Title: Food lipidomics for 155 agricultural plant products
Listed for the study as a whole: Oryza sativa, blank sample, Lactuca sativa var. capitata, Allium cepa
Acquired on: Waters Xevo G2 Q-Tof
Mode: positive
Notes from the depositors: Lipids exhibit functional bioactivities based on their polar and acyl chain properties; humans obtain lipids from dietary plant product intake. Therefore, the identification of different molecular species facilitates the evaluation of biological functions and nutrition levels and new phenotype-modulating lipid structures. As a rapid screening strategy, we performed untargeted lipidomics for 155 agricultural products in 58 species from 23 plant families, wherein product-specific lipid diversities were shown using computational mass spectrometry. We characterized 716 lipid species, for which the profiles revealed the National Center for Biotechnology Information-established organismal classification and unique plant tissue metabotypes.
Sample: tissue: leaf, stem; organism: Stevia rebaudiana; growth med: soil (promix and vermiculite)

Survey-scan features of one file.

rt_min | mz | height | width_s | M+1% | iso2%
8.73 | 151.125 | 6.4e2 | 2 | - | -
8.73 | 747.680 | 5.3e2 | 1 | - | -
8.74 | 862.786 | 8.6e2 | 9 | - | -
8.74 | 599.509 | 6.2e2 | 2 | - | -
8.74 | 692.521 | 5.3e2 | 8 | - | -
8.74 | 800.753 | 3.8e2 | 3 | - | -
8.74 | 786.599 | 3.6e2 | 1 | - | -
8.74 | 967.828 | 3.2e2 | 4 | - | -
8.74 | 149.021 | 9.5e2 | 3 | - | -
8.74 | 715.521 | 7.6e2 | 3 | - | -
8.74 | 711.460 | 5.7e2 | 2 | - | -
8.74 | 941.842 | 4.9e2 | 1 | - | -
8.74 | 392.293 | 4.2e2 | 2 | - | -
8.74 | 756.562 | 3.7e2 | 2 | - | -
8.75 | 871.576 | 1.7e3 | 6 | - | -
8.75 | 824.773 | 1.6e3 | 6 | - | -
8.75 | 690.633 | 1.2e3 | 5 | 50 | 8
8.75 | 893.543 | 7.0e2 | 4 | - | -
8.75 | 894.558 | 5.4e2 | 5 | - | -
8.75 | 865.791 | 4.7e2 | 2 | - | -
8.75 | 745.657 | 4.2e2 | 5 | - | -
8.76 | 713.493 | 5.6e2 | 10 | - | -
8.76 | 1002.848 | 4.8e2 | 3 | - | -
8.76 | 758.564 | 4.2e2 | 2 | - | -
8.76 | 717.445 | 3.7e2 | 2 | - | -
8.76 | 1063.919 | 3.7e2 | 2 | - | -
8.76 | 690.508 | 1.7e3 | 13 | - | -
8.76 | 965.832 | 9.2e2 | 4 | - | -
8.76 | 190.958 | 6.6e2 | 2 | - | -
8.76 | 149.024 | 6.2e2 | 3 | - | -
8.77 | 888.808 | 6.4e2 | 5 | - | -
8.77 | 575.503 | 4.0e2 | 3 | - | -
8.77 | 1283.371 | 3.6e2 | 2 | - | -
8.77 | 171.144 | 3.6e2 | 2 | - | -
8.78 | 1321.384 | 5.2e2 | 6 | - | -
8.78 | 965.802 | 3.8e2 | 2 | - | -
8.78 | 170.127 | 1.0e3 | 8 | - | -
8.78 | 1320.337 | 4.2e2 | 2 | - | -
8.78 | 1318.393 | 1.2e3 | 4 | - | -
8.78 | 1282.347 | 7.7e2 | 3 | - | -
8.78 | 392.279 | 5.5e2 | 2 | - | -
8.78 | 1284.357 | 3.6e2 | 3 | - | -
8.79 | 190.954 | 6.8e2 | 1 | - | -
8.79 | 706.662 | 3.4e2 | 2 | - | -
8.79 | 732.644 | 3.3e2 | 5 | - | -
8.79 | 964.808 | 9.8e2 | 6 | - | -
8.79 | 1282.366 | 8.4e2 | 5 | - | -
8.79 | 1322.402 | 3.5e2 | 3 | - | -
8.79 | 167.035 | 3.3e2 | 2 | - | -
8.79 | 674.496 | 3.2e2 | 2 | - | -
8.79 | 782.571 | 3.1e2 | 4 | - | -
8.80 | 679.620 | 1.8e3 | 5 | - | -
8.80 | 391.281 | 1.5e3 | 6 | - | -
8.80 | 1319.386 | 1.2e3 | 2 | - | -
8.80 | 1317.389 | 7.6e2 | 4 | - | -
8.80 | 966.878 | 4.2e2 | 2 | - | -
8.80 | 967.842 | 3.6e2 | 3 | - | -
8.80 | 695.449 | 3.4e2 | 4 | - | -
8.80 | 1062.907 | 3.3e2 | 7 | - | -
8.81 | 384.366 | 5.8e2 | 3 | - | -
8.81 | 750.626 | 4.4e2 | 4 | - | -
8.81 | 878.806 | 3.6e2 | 3 | - | -
8.81 | 732.665 | 3.6e2 | 5 | - | -
8.81 | 423.397 | 4.8e2 | 3 | - | -
8.81 | 183.149 | 4.7e2 | 11 | - | -
8.81 | 893.839 | 4.0e2 | 2 | - | -
8.81 | 764.773 | 3.5e2 | 2 | - | -
8.82 | 147.930 | 1.4e3 | 4 | - | -
8.82 | 149.930 | 9.4e2 | 15 | - | -
8.82 | 714.530 | 7.6e2 | 3 | - | -
8.82 | 733.661 | 4.0e2 | 2 | - | -
8.82 | 535.428 | 3.9e2 | 8 | - | -
8.82 | 129.102 | 3.5e2 | 2 | - | -
8.82 | 718.660 | 8.6e2 | 3 | - | -
8.82 | 680.625 | 4.6e2 | 7 | - | -
8.82 | 713.501 | 4.4e2 | 6 | - | -
8.82 | 784.564 | 3.6e2 | 2 | - | -
8.82 | 968.851 | 3.4e2 | 4 | - | -
8.83 | 688.491 | 8.5e2 | 5 | - | -
8.83 | 1005.847 | 4.9e2 | 2 | - | -
8.83 | 691.524 | 4.7e2 | 2 | - | -
8.83 | 1113.756 | 4.6e2 | 2 | - | -
8.83 | 803.752 | 4.1e2 | 3 | - | -
8.83 | 928.844 | 3.7e2 | 2 | - | -
8.83 | 750.638 | 3.4e2 | 4 | - | -
8.83 | 1004.860 | 3.1e2 | 2 | - | -
8.83 | 383.364 | 1.3e3 | 5 | - | -
8.83 | 891.813 | 1.3e3 | 4 | 63 | -
8.83 | 712.488 | 1.2e3 | 7 | 38 | -
8.83 | 190.959 | 7.4e2 | 2 | - | -
8.84 | 1024.917 | 1.2e3 | 2 | - | -
8.84 | 855.742 | 3.9e2 | 4 | - | -
8.84 | 691.607 | 8.3e2 | 1 | - | -
8.84 | 679.637 | 7.7e2 | 2 | - | -
8.84 | 718.642 | 6.3e2 | 4 | - | -
8.84 | 1063.909 | 5.0e2 | 6 | - | -
8.84 | 854.803 | 4.2e2 | 3 | - | -
8.84 | 1006.848 | 3.2e2 | 4 | - | -
8.84 | 756.548 | 3.1e2 | 5 | - | -
8.85 | 879.824 | 7.2e2 | 7 | - | -
8.85 | 1065.932 | 3.8e2 | 3 | - | -
8.85 | 760.567 | 3.6e2 | 2 | - | -
8.85 | 880.644 | 3.5e2 | 3 | - | -
8.85 | 697.479 | 6.8e2 | 2 | 35 | -
8.85 | 982.826 | 5.0e2 | 4 | - | -
8.85 | 782.555 | 4.1e2 | 3 | - | -
8.85 | 750.601 | 3.5e2 | 4 | - | -
8.85 | 758.574 | 3.2e2 | 3 | - | -
8.86 | 170.124 | 4.2e2 | 4 | - | -
8.86 | 881.747 | 4.1e2 | 3 | - | -
8.86 | 396.369 | 3.9e2 | 3 | - | -
8.86 | 1005.839 | 3.2e2 | 3 | - | -
8.86 | 125.105 | 3.1e2 | 7 | - | -
8.87 | 704.643 | 1.5e3 | 3 | - | -
8.87 | 705.633 | 9.6e2 | 4 | - | -
8.87 | 167.035 | 4.3e2 | 4 | - | -
8.87 | 575.513 | 3.5e2 | 5 | - | -
8.88 | 918.836 | 1.3e3 | 7 | - | -
8.88 | 833.794 | 5.2e2 | 4 | - | -
8.88 | 872.637 | 3.5e2 | 8 | - | -
8.89 | 395.363 | 1.4e3 | 5 | - | -
8.89 | 546.504 | 1.2e3 | 5 | - | -
8.89 | 872.575 | 1.1e3 | 19 | - | -
8.89 | 832.773 | 7.6e2 | 5 | - | -
8.89 | 879.613 | 7.5e2 | 4 | - | -
8.89 | 562.532 | 7.4e2 | 5 | - | -
8.89 | 881.620 | 7.2e2 | 3 | 44 | -
8.90 | 917.830 | 1.3e3 | 7 | - | -
8.90 | 546.513 | 1.1e3 | 5 | - | -
8.90 | 881.759 | 4.1e2 | 7 | - | -
8.90 | 882.762 | 4.0e2 | 7 | - | -
8.90 | 717.527 | 3.5e2 | 6 | - | -
8.91 | 718.658 | 1.1e3 | 2 | - | -
8.91 | 396.377 | 4.8e2 | 2 | - | -
8.91 | 169.130 | 4.6e2 | 4 | - | -
8.91 | 713.490 | 4.6e2 | 2 | - | -
8.91 | 919.856 | 9.7e2 | 5 | - | -
8.91 | 748.681 | 7.4e2 | 3 | - | -
8.91 | 1023.904 | 6.9e2 | 2 | - | -
8.91 | 716.511 | 6.8e2 | 4 | - | -
8.91 | 947.853 | 6.0e2 | 1 | - | -
8.91 | 795.688 | 4.8e2 | 2 | - | -
8.91 | 183.142 | 4.6e2 | 3 | - | -
8.92 | 147.932 | 8.7e2 | 8 | - | -
8.92 | 894.532 | 5.5e2 | 2 | - | -
8.92 | 893.531 | 4.8e2 | 8 | - | -
8.92 | 748.709 | 4.4e2 | 3 | - | -
8.92 | 920.848 | 3.2e2 | 5 | - | -
8.92 | 880.813 | 3.1e2 | 7 | - | -
8.93 | 536.436 | 1.3e3 | 14 | - | -
8.93 | 170.129 | 7.1e2 | 5 | - | -
8.93 | 881.602 | 6.6e2 | 1 | - | -
8.93 | 879.785 | 4.1e2 | 4 | - | -
8.93 | 945.859 | 3.6e2 | 1 | 68 | -
8.93 | 429.370 | 9.7e2 | 5 | - | -
8.93 | 691.508 | 7.5e2 | 8 | 25 | -
8.93 | 747.692 | 6.9e2 | 1 | - | -
8.93 | 716.523 | 4.6e2 | 3 | - | -
8.93 | 392.287 | 3.8e2 | 3 | - | -
8.93 | 797.526 | 3.1e2 | 3 | - | -
8.94 | 1395.267 | 4.3e2 | 4 | 114 | -
8.94 | 871.577 | 1.5e3 | 8 | - | -
8.94 | 712.493 | 9.6e2 | 2 | - | -
8.94 | 943.848 | 8.2e2 | 6 | - | -
8.94 | 697.490 | 5.5e2 | 2 | - | -
8.94 | 695.451 | 4.7e2 | 3 | - | -
8.94 | 784.577 | 3.2e2 | 2 | - | -
8.94 | 917.814 | 8.7e2 | 3 | - | -
8.94 | 149.021 | 8.5e2 | 17 | - | -
8.94 | 735.676 | 5.5e2 | 1 | - | -
8.94 | 129.102 | 5.0e2 | 3 | - | -
8.94 | 691.640 | 4.8e2 | 6 | - | -
8.94 | 1381.245 | 4.2e2 | 3 | - | -
8.95 | 748.693 | 6.5e2 | 5 | - | -
8.95 | 839.792 | 6.4e2 | 2 | - | -
8.95 | 695.466 | 6.3e2 | 3 | - | -
8.95 | 149.026 | 5.8e2 | 4 | - | -
8.95 | 907.783 | 4.3e2 | 3 | - | -
8.95 | 719.457 | 4.1e2 | 2 | - | -
8.95 | 881.629 | 3.8e2 | 3 | - | -
8.95 | 817.774 | 3.7e2 | 2 | - | -
8.95 | 692.528 | 3.4e2 | 8 | - | -
8.95 | 423.396 | 1.1e3 | 7 | - | -
8.95 | 535.414 | 3.7e2 | 2 | - | -
8.95 | 952.860 | 3.5e2 | 8 | - | -
8.96 | 575.493 | 5.8e2 | 3 | - | -
8.96 | 890.556 | 5.2e2 | 2 | - | -
8.96 | 758.573 | 4.7e2 | 2 | - | -
8.96 | 872.644 | 3.8e2 | 4 | - | -
8.96 | 893.548 | 7.8e2 | 5 | - | -
8.96 | 188.958 | 6.8e2 | 6 | - | -
8.96 | 952.828 | 6.7e2 | 1 | - | -
8.96 | 715.513 | 6.6e2 | 10 | - | -
8.97 | 944.859 | 1.0e3 | 6 | - | -
8.97 | 733.660 | 6.5e2 | 7 | - | -
8.97 | 889.546 | 6.1e2 | 4 | 131 | -
8.97 | 676.614 | 4.5e2 | 6 | - | -
8.97 | 782.568 | 3.7e2 | 4 | - | -
8.97 | 838.786 | 3.5e2 | 10 | - | -
8.98 | 688.493 | 1.0e3 | 8 | - | -
